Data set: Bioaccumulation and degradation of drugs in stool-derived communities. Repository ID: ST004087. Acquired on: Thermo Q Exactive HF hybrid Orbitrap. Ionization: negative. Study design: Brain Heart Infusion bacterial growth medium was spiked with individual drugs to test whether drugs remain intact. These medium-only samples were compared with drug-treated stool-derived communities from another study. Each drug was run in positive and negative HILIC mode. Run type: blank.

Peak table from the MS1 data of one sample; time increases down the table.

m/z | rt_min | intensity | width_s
233.930 | 0.34 | 2.3e5 | 3
116.920 | 0.34 | 2.0e5 | 2
87.924 | 0.34 | 1.9e5 | 9
290.854 | 0.34 | 1.8e5 | 1
275.880 | 0.34 | 1.8e5 | 1
188.941 | 0.34 | 1.7e5 | 1
101.933 | 0.34 | 1.6e5 | 2
265.851 | 0.34 | 1.6e5 | 1
114.933 | 0.34 | 1.5e5 | 1
390.871 | 0.34 | 1.5e5 | 2
339.839 | 0.34 | 1.2e5 | 2
186.933 | 0.34 | 1.2e5 | 2
174.926 | 0.34 | 1.1e5 | 3
221.903 | 0.34 | 1.1e5 | 2
145.923 | 0.34 | 1.0e5 | 2
163.897 | 0.34 | 1.0e5 | 1
113.925 | 0.34 | 1.0e5 | 1
320.865 | 0.34 | 9.9e4 | 1
95.024 | 0.34 | 9.6e4 | 3
360.881 | 0.34 | 8.8e4 | 2
162.838 | 0.34 | 8.6e4 | 3
185.947 | 0.34 | 8.1e4 | 2
132.923 | 0.34 | 7.7e4 | 2
421.798 | 0.34 | 6.6e4 | 2
98.938 | 0.34 | 6.3e4 | 3
171.931 | 0.34 | 5.9e4 | 1
493.819 | 0.34 | 5.6e4 | 2
142.928 | 0.34 | 5.5e4 | 2
150.001 | 0.34 | 5.4e4 | 3
235.908 | 0.34 | 5.2e4 | 2
147.926 | 0.34 | 4.8e4 | 2
124.954 | 0.34 | 4.5e4 | 2
142.943 | 0.34 | 4.5e4 | 2
117.918 | 0.34 | 4.2e4 | 2
115.003 | 0.34 | 3.7e4 | 2
92.919 | 0.34 | 3.6e4 | 2
146.024 | 0.34 | 3.6e4 | 2
212.916 | 0.34 | 3.5e4 | 2
140.985 | 0.34 | 1.6e5 | 3
307.856 | 0.34 | 1.4e5 | 2
